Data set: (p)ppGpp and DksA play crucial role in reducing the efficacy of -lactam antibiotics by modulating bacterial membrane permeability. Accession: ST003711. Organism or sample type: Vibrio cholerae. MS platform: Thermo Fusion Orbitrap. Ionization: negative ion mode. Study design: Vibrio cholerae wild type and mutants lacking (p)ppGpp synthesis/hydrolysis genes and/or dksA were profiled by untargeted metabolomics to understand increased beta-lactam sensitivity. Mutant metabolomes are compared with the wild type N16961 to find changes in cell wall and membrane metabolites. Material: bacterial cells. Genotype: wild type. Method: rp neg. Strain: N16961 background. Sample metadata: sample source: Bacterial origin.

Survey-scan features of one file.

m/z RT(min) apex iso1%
227.894 0.85 2.8e4 -
524.939 0.85 2.6e4 -
334.126 0.85 2.6e4 -
127.870 0.85 1.8e4 -
382.985 0.85 1.7e4 -
267.096 0.85 1.6e4 -
290.088 0.85 1.5e4 -
514.911 0.85 1.4e4 -
290.108 0.85 1.4e4 -
118.927 0.85 1.4e4 -
229.884 0.85 1.3e4 -
576.076 0.85 1.2e4 -
211.831 0.85 1.2e4 -
311.086 0.85 1.1e4 -
165.844 0.85 1.1e4 -
130.944 0.85 1.1e4 -
126.881 0.85 1.0e4 -
226.824 0.85 9.7e3 -
137.899 0.85 9.6e3 -
277.770 0.85 8.9e3 -
159.860 0.85 7.5e3 -
172.871 0.85 7.1e3 -
237.898 0.85 6.9e3 -
189.871 0.85 6.7e3 -
181.072 0.85 6.5e3 -
279.767 0.85 6.5e3 -
164.927 0.88 2.5e4 -
212.968 0.88 2.5e4 -
371.092 0.88 1.5e4 -
222.997 0.88 1.4e4 -
187.874 0.88 1.3e4 -
179.842 0.88 1.1e4 -
172.868 0.88 1.1e4 -
160.844 0.88 1.1e4 -
124.894 0.88 1.0e4 -
501.912 0.88 8.7e3 -
180.900 0.91 2.9e4 -
197.902 0.91 2.8e4 -
223.899 0.91 2.6e4 -
71.014 0.91 2.5e4 -
222.910 0.91 2.3e4 -
456.066 0.91 1.9e4 -
170.871 0.91 1.7e4 -
261.873 0.91 1.6e4 -
122.894 0.91 1.5e4 -
136.910 0.91 1.4e4 -
177.913 0.91 1.3e4 -
311.000 0.91 1.1e4 -
230.991 0.91 1.1e4 -
196.944 0.91 1.0e4 -
410.027 0.91 1.0e4 -
172.073 0.91 9.6e3 -
168.949 0.91 9.5e3 -
224.907 0.91 9.5e3 -
319.007 0.91 8.0e3 -
138.907 0.91 6.1e3 -
289.890 0.91 5.9e3 -
124.891 0.91 5.2e3 -
290.994 0.91 5.1e3 -
138.890 0.91 4.6e3 -
283.903 0.94 3.2e4 -
256.822 0.94 2.1e4 -
253.827 0.94 1.9e4 -
258.819 0.94 1.9e4 -
241.892 0.94 1.8e4 -
216.967 0.94 1.6e4 -
620.054 0.94 1.2e4 -
261.813 0.94 1.1e4 -
273.942 0.94 8.2e3 -
341.929 0.94 8.1e3 -
252.964 0.94 7.5e3 -
260.816 0.94 5.7e3 -
428.825 0.94 5.5e3 -
304.992 0.94 5.0e3 -
342.825 0.94 4.0e3 -
187.942 0.97 3.4e4 -
222.830 0.97 2.7e4 -
224.827 0.97 2.6e4 -
233.030 0.97 2.4e4 -
222.984 0.97 2.4e4 -
319.947 0.97 1.6e4 -
234.940 0.97 1.3e4 -
202.978 0.97 1.3e4 -
154.996 0.97 1.1e4 -
136.894 0.97 1.1e4 -
199.899 0.97 9.6e3 -
215.937 0.97 8.0e3 -
281.914 0.97 7.6e3 -
148.950 0.97 7.4e3 -
243.012 0.97 6.3e3 -
300.927 0.97 5.2e3 -
236.935 0.97 5.0e3 -
331.947 1.00 2.9e4 -
227.937 1.00 2.1e4 -
309.850 1.00 1.8e4 -
353.930 1.00 8.3e3 -
133.033 1.00 7.6e3 -
282.841 1.00 7.4e3 -
391.016 1.03 3.3e4 -
469.050 1.03 2.8e4 -
343.947 1.03 1.9e4 -
264.973 1.03 1.6e4 -
335.000 1.03 1.5e4 -
234.910 1.03 1.5e4 -
242.991 1.03 1.4e4 -
491.032 1.03 1.3e4 -
200.950 1.03 1.1e4 -
98.956 1.03 9.5e3 -
421.946 1.03 7.9e3 -
197.894 1.03 5.0e3 -
740.019 1.03 5.0e3 -
357.924 1.03 4.8e3 -
236.907 1.03 4.7e3 -
239.988 1.05 3.0e4 -
68.996 1.05 2.4e4 -
246.940 1.05 1.3e4 -
261.942 1.05 1.3e4 -
90.994 1.05 1.1e4 -
267.929 1.05 1.0e4 -
296.954 1.05 5.9e3 -
248.935 1.05 5.7e3 -
709.089 1.05 5.6e3 -
194.988 1.05 5.0e3 -
91.235 1.05 4.6e3 -
343.091 1.05 4.4e3 -
494.010 1.05 4.0e3 -
267.096 1.08 2.0e4 -
228.967 1.08 1.9e4 -
260.994 1.08 1.8e4 -
204.970 1.08 1.4e4 -
279.908 1.08 1.3e4 -
232.988 1.08 1.2e4 -
224.955 1.08 1.1e4 -
136.863 1.08 1.1e4 -
251.974 1.08 8.9e3 -
262.002 1.08 8.7e3 -
401.016 1.08 7.7e3 -
260.983 1.08 7.6e3 -
170.833 1.08 6.5e3 -
312.927 1.08 6.4e3 -
329.891 1.08 6.4e3 -
200.934 1.08 6.3e3 -
281.091 1.08 6.2e3 -
287.942 1.08 6.2e3 -
264.964 1.08 6.0e3 -
316.023 1.08 5.9e3 -
356.982 1.08 5.4e3 -
234.984 1.11 3.3e4 -
482.102 1.11 3.0e4 -
285.942 1.11 1.8e4 -
544.989 1.11 1.0e4 -
175.025 1.14 2.4e4 -
214.070 1.14 1.4e4 -
243.062 1.14 1.2e4 -
339.919 1.14 1.1e4 -
217.952 1.14 1.1e4 -
536.041 1.14 9.6e3 -
267.018 1.14 7.3e3 -
187.109 1.14 6.6e3 -
409.052 1.17 2.7e4 -
444.033 1.17 2.2e4 -
114.934 1.17 2.2e4 -
187.072 1.17 1.9e4 -
371.092 1.17 1.4e4 -
186.019 1.17 1.4e4 -
490.978 1.17 1.3e4 -
165.023 1.17 1.2e4 -
461.976 1.17 6.7e3 -
219.051 1.17 5.9e3 -
334.880 1.17 3.6e3 -
404.015 1.20 3.5e4 -
445.982 1.20 3.0e4 -
218.030 1.20 2.9e4 -
384.033 1.20 2.5e4 -
431.034 1.20 2.3e4 -
512.960 1.20 2.0e4 -
709.114 1.20 1.4e4 -
715.101 1.20 1.4e4 -
286.017 1.20 1.2e4 -
363.048 1.20 1.0e4 -
476.014 1.20 9.6e3 -
430.038 1.20 9.6e3 -
447.981 1.20 8.6e3 -
430.017 1.20 8.0e3 -
506.973 1.20 7.8e3 -
493.987 1.20 7.8e3 -
133.015 1.20 7.5e3 -
145.942 1.20 7.1e3 -
90.773 1.20 7.0e3 -
466.015 1.20 7.0e3 -
91.235 1.20 6.8e3 -
462.025 1.20 6.8e3 -
540.961 1.20 6.6e3 -
731.096 1.20 5.9e3 -
504.013 1.20 5.2e3 -
580.948 1.20 5.1e3 -
347.776 1.20 5.1e3 -
191.931 1.20 4.4e3 -
490.818 1.20 3.7e3 -
173.118 1.20 3.6e3 -
482.031 1.23 2.4e4 -
221.067 1.23 1.9e4 -
161.045 1.23 1.9e4 -
221.947 1.23 1.7e4 -
257.043 1.23 1.4e4 -
406.012 1.23 1.2e4 -
149.045 1.23 8.4e3 -
248.922 1.23 6.8e3 -
146.961 1.23 6.4e3 -
434.030 1.23 5.3e3 -
472.002 1.23 5.2e3 -
536.823 1.23 4.8e3 -
118.932 1.23 4.6e3 -
116.921 1.23 3.8e3 -
215.886 1.26 2.8e4 -
218.982 1.26 2.5e4 -
223.918 1.26 2.1e4 -
283.929 1.26 1.5e4 -
229.953 1.26 1.4e4 -
91.014 1.26 1.2e4 -
99.926 1.26 1.2e4 -
189.040 1.26 8.1e3 -
273.901 1.26 7.2e3 -
486.984 1.26 5.9e3 -
444.023 1.26 5.4e3 -
466.006 1.26 4.5e3 -
147.963 1.26 3.6e3 -
146.983 1.29 3.4e4 -
174.041 1.29 3.3e4 -
188.949 1.29 2.6e4 -
458.070 1.29 1.9e4 -
204.993 1.29 1.7e4 -
190.950 1.29 1.1e4 -
301.935 1.29 1.1e4 -
224.999 1.29 9.0e3 -
362.876 1.29 8.7e3 -
369.922 1.29 7.6e3 -
91.235 1.29 5.5e3 -
318.131 1.29 5.0e3 -
283.055 1.29 4.4e3 -
211.022 1.29 3.8e3 -
137.035 1.32 3.1e4 -
439.097 1.32 1.8e4 -
173.550 1.32 6.1e3 -
328.059 1.35 2.1e4 -
148.044 1.35 1.9e4 -
91.013 1.35 1.4e4 -
115.004 1.35 1.2e4 -
292.966 1.35 1.2e4 -
216.031 1.35 1.2e4 -
298.070 1.35 1.0e4 -
293.974 1.35 7.5e3 -
229.937 1.35 5.8e3 -
232.935 1.35 5.5e3 -
134.988 1.35 4.8e3 -
179.983 1.38 3.1e4 -
308.099 1.38 2.1e4 -
113.024 1.38 1.7e4 -
363.035 1.38 1.7e4 -
700.078 1.38 1.0e4 -
240.049 1.38 8.8e3 -
126.881 1.38 8.2e3 -
166.051 1.38 7.7e3 -
311.852 1.38 5.6e3 -
249.055 1.38 4.9e3 -
292.895 1.41 3.4e4 -
267.955 1.41 3.0e4 -
294.892 1.41 2.4e4 -
284.958 1.41 2.2e4 -
258.000 1.41 2.1e4 -
269.956 1.41 1.9e4 -
251.983 1.41 1.9e4 -
232.008 1.41 1.8e4 -
205.936 1.41 1.7e4 -
333.982 1.41 1.4e4 -
256.005 1.41 1.4e4 -
286.861 1.41 1.4e4 -
247.897 1.41 1.4e4 -
352.907 1.41 1.3e4 -
380.940 1.41 1.2e4 -
240.924 1.41 1.1e4 -
221.950 1.41 1.1e4 -
308.958 1.41 1.0e4 -
362.935 1.41 1.0e4 -
204.989 1.41 1.0e4 -
329.943 1.41 8.9e3 -
234.062 1.41 8.5e3 -
257.926 1.41 8.4e3 -
157.014 1.41 6.3e3 -
325.987 1.41 6.2e3 -
230.982 1.41 5.2e3 -
162.893 1.41 5.0e3 -
352.945 1.41 4.6e3 -
171.103 1.41 3.8e3 -
245.947 1.44 3.4e4 -
118.051 1.44 2.2e4 -
197.890 1.44 1.8e4 -
246.955 1.44 1.7e4 -
218.067 1.44 1.6e4 -
236.999 1.44 1.5e4 -
169.012 1.44 1.5e4 -
232.859 1.44 9.5e3 -
216.993 1.44 6.7e3 -
219.931 1.44 6.5e3 -
153.900 1.44 5.8e3 -
452.020 1.44 5.5e3 -
152.925 1.44 3.4e3 -
136.863 1.47 1.2e4 -
309.856 1.47 1.1e4 -
198.936 1.47 1.0e4 -
85.029 1.47 6.8e3 -
201.957 1.47 5.5e3 -
302.899 1.47 5.5e3 -
246.865 1.47 5.0e3 -
161.876 1.47 4.6e3 -
160.893 1.47 3.4e3 -
150.934 1.47 3.3e3 -
91.014 1.50 1.5e4 -
260.916 1.50 1.1e4 -
224.909 1.50 8.4e3 -
101.941 1.50 8.4e3 -
119.907 1.50 6.1e3 -
163.929 1.50 5.7e3 -
191.932 1.50 5.5e3 -
203.104 1.50 5.0e3 -
297.901 1.50 4.4e3 -
177.040 1.50 4.0e3 -
218.876 1.50 3.7e3 -
209.919 1.53 1.1e4 -
226.909 1.53 1.1e4 -
303.120 1.53 8.8e3 -
148.939 1.53 7.5e3 -
262.912 1.53 7.1e3 -
284.838 1.53 6.5e3 -
112.040 1.53 5.2e3 -
260.983 1.53 4.0e3 -
595.664 1.53 3.3e3 -
330.899 1.53 3.3e3 -
220.845 1.53 3.3e3 -
536.823 1.53 3.1e3 -
208.935 1.56 8.5e3 -
312.927 1.56 7.7e3 -
274.972 1.56 7.4e3 -
102.933 1.56 7.1e3 -
208.932 1.56 6.5e3 -
435.958 1.56 6.3e3 -
234.856 1.56 5.4e3 -
306.927 1.56 5.2e3 -
348.977 1.56 5.2e3 -
159.887 1.56 4.7e3 -
425.912 1.56 4.3e3 -
367.907 1.56 4.3e3 -
492.806 1.56 4.3e3 -
186.934 1.56 4.1e3 -
377.005 1.56 4.0e3 -
261.813 1.56 4.0e3 -
163.040 1.56 3.8e3 -
214.893 1.56 3.7e3 -
377.844 1.56 3.7e3 -
221.067 1.59 2.4e4 -
357.924 1.59 2.4e4 -
194.924 1.59 2.1e4 -
213.002 1.59 1.8e4 -
245.895 1.59 1.7e4 -
148.919 1.59 1.6e4 -
216.880 1.59 1.3e4 -
167.021 1.59 1.3e4 -
287.941 1.59 1.1e4 -
232.932 1.59 1.1e4 -
213.873 1.59 5.8e3 -
434.859 1.59 5.6e3 -
292.945 1.59 5.4e3 -
255.110 1.59 4.6e3 -
167.837 1.59 4.2e3 -
427.011 1.59 3.9e3 -
295.102 1.59 3.5e3 -
259.007 1.62 3.4e4 -
171.030 1.62 2.5e4 -
280.989 1.62 2.4e4 -
161.045 1.62 2.2e4 -
173.009 1.62 1.9e4 -
257.043 1.62 1.5e4 -
275.997 1.62 1.4e4 -
279.908 1.62 1.3e4 -
248.979 1.62 1.2e4 -
203.937 1.62 1.2e4 -
290.945 1.62 1.1e4 -
284.062 1.62 9.6e3 -
199.941 1.62 9.3e3 -
405.029 1.62 7.9e3 -
297.979 1.62 7.7e3 -
270.960 1.62 7.6e3 -
149.045 1.62 6.9e3 -
184.955 1.62 6.1e3 -
319.984 1.62 5.9e3 -
250.976 1.62 5.1e3 -
285.942 1.62 5.0e3 -
146.931 1.62 4.8e3 -
136.893 1.62 4.7e3 -
281.905 1.62 4.6e3 -
